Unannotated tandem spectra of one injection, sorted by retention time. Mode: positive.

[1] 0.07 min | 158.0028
TALL, above 30% of base peak: 97.0075, 106.9919, 125.0024
MEDIUM, 10-30%: 55.9348, 78.9971, 128.9506
SHORT, below 10%: 88.9684, 135.9452, 146.9612, 153.9558

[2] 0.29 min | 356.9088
TALL, above 30% of base peak: 90.9766, 220.9346
MEDIUM, 10-30%: 288.9214

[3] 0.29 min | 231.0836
TALL, above 30% of base peak: 84.9597, 101.0031, 192.9106, 203.0225, 210.9210, 231.0846
MEDIUM, 10-30%: 56.9652, 102.9701, 185.0120, 208.9551

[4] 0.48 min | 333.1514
TALL, above 30% of base peak: 333.1517
MEDIUM, 10-30%: 135.0035, 227.2007, 319.3839
SHORT, below 10%: 84.9598, 149.0600, 294.9297, 302.8954, 310.3781, 319.8827

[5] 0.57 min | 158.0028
TALL, above 30% of base peak: 97.0075, 106.9918, 125.0024
SHORT, below 10%: 55.9348, 78.9971, 111.9682, 128.9506, 135.9452, 146.9611, 153.9558

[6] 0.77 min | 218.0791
TALL, above 30% of base peak: 84.9598, 194.9434, 200.1281
MEDIUM, 10-30%: 191.0226, 191.9411, 200.1649, 200.9469, 218.0806
SHORT, below 10%: 182.9363, 200.9259

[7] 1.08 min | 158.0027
TALL, above 30% of base peak: 97.0075, 106.9919, 125.0024
SHORT, below 10%: 55.9348, 78.9971, 128.9506, 135.9453, 146.9612, 153.9557

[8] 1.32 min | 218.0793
TALL, above 30% of base peak: 84.9598, 194.9435, 200.1280, 218.0806
MEDIUM, 10-30%: 149.0122, 191.9414, 200.1638, 200.9258, 200.9465
SHORT, below 10%: 182.9361

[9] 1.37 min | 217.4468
TALL, above 30% of base peak: 84.9597, 191.9412, 194.9433, 200.1280
MEDIUM, 10-30%: 102.9702, 200.9466
SHORT, below 10%: 182.9366, 190.0860, 199.9966, 200.1640

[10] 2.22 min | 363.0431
TALL, above 30% of base peak: 335.0479, 353.0593, 363.0434
MEDIUM, 10-30%: 208.0393, 226.0499
SHORT, below 10%: 84.9584, 180.0443, 317.0364, 344.0536, 354.0621

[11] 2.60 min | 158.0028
TALL, above 30% of base peak: 97.0075, 106.9918, 125.0024
SHORT, below 10%: 55.9348, 78.9971, 128.9505

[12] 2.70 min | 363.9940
TALL, above 30% of base peak: 358.9888
MEDIUM, 10-30%: 340.9781
SHORT, below 10%: 74.9311, 232.9286, 318.9055, 322.9666, 336.9135, 346.9001, 359.9909, 360.9853

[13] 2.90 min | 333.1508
TALL, above 30% of base peak: 333.1514
MEDIUM, 10-30%: 135.0028, 227.1997
SHORT, below 10%: 84.9597, 149.0592, 232.9267, 284.8825, 296.1503, 302.8947, 320.8804

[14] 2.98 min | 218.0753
TALL, above 30% of base peak: 200.1279
MEDIUM, 10-30%: 84.9598, 191.9415, 194.9436, 200.9467
SHORT, below 10%: 149.0124, 172.9528, 180.9315, 199.9968, 200.1642

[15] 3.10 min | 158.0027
TALL, above 30% of base peak: 97.0076, 106.9919, 125.0024
SHORT, below 10%: 55.9348, 78.9971

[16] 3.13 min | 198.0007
TALL, above 30% of base peak: 174.9848, 198.0007
MEDIUM, 10-30%: 125.0025
SHORT, below 10%: 84.9597, 106.9919, 156.9743, 158.0029, 175.9555, 176.0130, 179.9902

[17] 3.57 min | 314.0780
TALL, above 30% of base peak: 108.0444, 156.0768, 158.0067, 314.0795
MEDIUM, 10-30%: 92.0494, 109.0476, 157.0808, 158.0813, 220.0182, 245.1031

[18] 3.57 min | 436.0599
TALL, above 30% of base peak: 367.0383, 385.0489
MEDIUM, 10-30%: 395.0332
SHORT, below 10%: 349.0256, 366.8634, 368.0410, 370.0262, 386.0499, 412.8665

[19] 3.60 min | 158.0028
TALL, above 30% of base peak: 97.0076, 106.9919, 125.0025
SHORT, below 10%: 78.9972

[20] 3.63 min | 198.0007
TALL, above 30% of base peak: 174.9849, 198.0008
MEDIUM, 10-30%: 106.9919, 125.0025
SHORT, below 10%: 84.9598, 156.9744, 158.0029, 175.9554, 176.0132, 179.9903

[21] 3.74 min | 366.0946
TALL, above 30% of base peak: 366.0948
MEDIUM, 10-30%: 90.9766
SHORT, below 10%: 171.1384, 220.9349, 285.8730, 315.8870, 321.1215, 326.8714, 329.8899, 343.8835

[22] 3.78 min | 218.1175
TALL, above 30% of base peak: 200.1280, 218.1189
MEDIUM, 10-30%: 84.9597
SHORT, below 10%: 149.0122, 162.0908, 172.9538, 180.9311, 191.9409, 194.9442, 199.9960

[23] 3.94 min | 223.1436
TALL, above 30% of base peak: 176.9806, 199.9964
MEDIUM, 10-30%: 113.9636, 141.9587, 159.9692, 194.9909
SHORT, below 10%: 155.9750, 177.0067, 195.1493, 223.1437

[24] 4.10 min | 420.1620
TALL, above 30% of base peak: 420.1627
MEDIUM, 10-30%: 216.0996, 378.8730
SHORT, below 10%: 90.9768, 227.2007, 232.9272, 250.9394, 368.8934, 379.8711, 396.8875

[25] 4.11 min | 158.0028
TALL, above 30% of base peak: 97.0076, 106.9919, 125.0025
SHORT, below 10%: 78.9972, 84.9597

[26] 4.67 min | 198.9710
TALL, above 30% of base peak: 106.9919, 125.0025, 158.0029, 174.9849
MEDIUM, 10-30%: 84.9597, 97.0076, 176.0130
SHORT, below 10%: 74.0966, 175.9555, 176.9807

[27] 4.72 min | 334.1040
TALL, above 30% of base peak: 334.1047
MEDIUM, 10-30%: 90.9766, 288.1227
SHORT, below 10%: 50.0500, 220.9351, 227.2005, 274.1438, 307.9106

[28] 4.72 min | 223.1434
TALL, above 30% of base peak: 176.9806, 199.9964
MEDIUM, 10-30%: 113.9637, 141.9585, 155.9747, 159.9693, 194.9911
SHORT, below 10%: 177.9567, 200.9722, 223.1435

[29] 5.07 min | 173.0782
TALL, above 30% of base peak: 122.0191, 150.0141, 173.0786
MEDIUM, 10-30%: 86.0965, 99.0031, 114.0912, 128.1069, 131.1178, 132.0035
SHORT, below 10%: 132.9024

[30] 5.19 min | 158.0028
TALL, above 30% of base peak: 97.0076, 106.9919, 125.0025
SHORT, below 10%: 56.9652, 78.9971, 84.9597, 90.9766, 102.0913, 112.0756, 112.1120

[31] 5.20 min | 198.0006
TALL, above 30% of base peak: 106.9919, 125.0025, 158.0029, 174.9849, 198.0008
MEDIUM, 10-30%: 84.9597, 97.0076, 170.1176, 175.9555, 176.0128

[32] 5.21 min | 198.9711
TALL, above 30% of base peak: 106.9919, 125.0025, 158.0027, 174.9849
MEDIUM, 10-30%: 84.9598, 97.0076, 176.0127
SHORT, below 10%: 74.0966, 175.9552, 176.9808

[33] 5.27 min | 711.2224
TALL, above 30% of base peak: 398.0911
MEDIUM, 10-30%: 316.0853, 399.0943, 416.1014
SHORT, below 10%: 298.0742, 328.0852, 334.0956, 346.0958, 370.0593, 417.1057

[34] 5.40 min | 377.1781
TALL, above 30% of base peak: 227.2004, 336.1202, 377.1781
MEDIUM, 10-30%: 290.8960, 308.9071, 337.1246

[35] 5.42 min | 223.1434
TALL, above 30% of base peak: 176.9806, 199.9964
MEDIUM, 10-30%: 113.9637, 141.9586, 155.9746, 159.9692, 194.9911, 200.9723, 223.1427
SHORT, below 10%: 177.9563

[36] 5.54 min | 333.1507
TALL, above 30% of base peak: 135.0027, 333.1512
MEDIUM, 10-30%: 227.2009
SHORT, below 10%: 67.0118, 74.8840, 149.0604, 191.9477, 200.0857, 236.9665, 263.7917

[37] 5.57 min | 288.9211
TALL, above 30% of base peak: 90.9766
MEDIUM, 10-30%: 220.9346

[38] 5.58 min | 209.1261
TALL, above 30% of base peak: 84.9597, 143.9967
MEDIUM, 10-30%: 102.9702, 125.9862
SHORT, below 10%: 120.9807, 145.0002, 164.1068, 184.9689, 186.9648, 209.1260

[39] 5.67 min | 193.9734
TALL, above 30% of base peak: 135.0439
MEDIUM, 10-30%: 58.0655, 98.0600
SHORT, below 10%: 107.0492, 130.0170, 146.9965, 148.1120, 152.0709, 170.9574, 176.1070

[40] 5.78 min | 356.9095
TALL, above 30% of base peak: 90.9766, 220.9345
MEDIUM, 10-30%: 288.9216
SHORT, below 10%: 89.0597, 320.8588, 338.8716

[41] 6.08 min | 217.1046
TALL, above 30% of base peak: 217.1048
MEDIUM, 10-30%: 200.1279
SHORT, below 10%: 56.9652, 81.0332, 84.9595, 157.0264, 162.0916, 170.1539, 198.1487, 199.9960

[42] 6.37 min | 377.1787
TALL, above 30% of base peak: 227.2008, 290.8958, 308.9066, 377.1777
MEDIUM, 10-30%: 336.1204
SHORT, below 10%: 77.0363, 142.9612, 180.9087, 225.1329, 263.7722

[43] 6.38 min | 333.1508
TALL, above 30% of base peak: 135.0028, 227.2005, 333.1513
SHORT, below 10%: 149.0596, 230.8104, 236.9657

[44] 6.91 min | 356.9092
TALL, above 30% of base peak: 90.9766, 220.9345
MEDIUM, 10-30%: 288.9219
SHORT, below 10%: 73.0284, 320.8587

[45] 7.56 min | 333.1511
TALL, above 30% of base peak: 333.1513
MEDIUM, 10-30%: 129.9876, 135.0025, 227.2000
SHORT, below 10%: 123.1626, 149.0592, 243.1507, 246.8584, 286.8599, 291.8640

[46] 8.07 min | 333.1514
TALL, above 30% of base peak: 333.1516
MEDIUM, 10-30%: 129.9877, 227.2001
SHORT, below 10%: 98.1136, 131.8741, 186.0422, 264.8663, 286.8617, 291.8652, 309.8749

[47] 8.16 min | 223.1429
TALL, above 30% of base peak: 155.9747, 156.9828, 177.9563, 200.9721
MEDIUM, 10-30%: 113.9634, 132.9590, 137.9640, 159.9692, 174.9933, 223.1424

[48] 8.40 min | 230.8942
TALL, above 30% of base peak: 184.8888
SHORT, below 10%: 76.0312, 90.9768, 100.0761, 148.0875, 185.8896, 189.1140, 200.1456, 212.1274

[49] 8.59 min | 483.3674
TALL, above 30% of base peak: 483.3655
MEDIUM, 10-30%: 227.2007
SHORT, below 10%: 66.9429, 75.0591, 79.9510, 184.8888, 237.9179, 463.3599, 468.8861

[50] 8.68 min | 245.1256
TALL, above 30% of base peak: 162.9068, 245.1273
MEDIUM, 10-30%: 86.0965, 184.8889
SHORT, below 10%: 141.1723, 191.1386

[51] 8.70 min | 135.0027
TALL, above 30% of base peak: 64.9277, 135.0025

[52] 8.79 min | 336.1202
TALL, above 30% of base peak: 90.9766, 336.1206
MEDIUM, 10-30%: 158.9639, 200.8625
SHORT, below 10%: 100.9940

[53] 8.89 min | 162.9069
TALL, above 30% of base peak: 51.0214, 82.0156, 111.9956, 121.0650, 122.0593

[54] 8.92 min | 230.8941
TALL, above 30% of base peak: 184.8887
SHORT, below 10%: 86.0970, 90.9767, 113.1060, 118.0680, 139.9131, 185.8887

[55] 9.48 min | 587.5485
TALL, above 30% of base peak: 587.5485
MEDIUM, 10-30%: 428.6798
SHORT, below 10%: 62.0929, 73.0299, 272.2356, 330.9363, 381.1174, 481.2156

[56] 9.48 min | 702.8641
TALL, above 30% of base peak: 90.9767, 158.9637, 226.9514
MEDIUM, 10-30%: 362.9263
SHORT, below 10%: 136.0207, 289.0627, 314.1138

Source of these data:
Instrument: Q Exactive
Study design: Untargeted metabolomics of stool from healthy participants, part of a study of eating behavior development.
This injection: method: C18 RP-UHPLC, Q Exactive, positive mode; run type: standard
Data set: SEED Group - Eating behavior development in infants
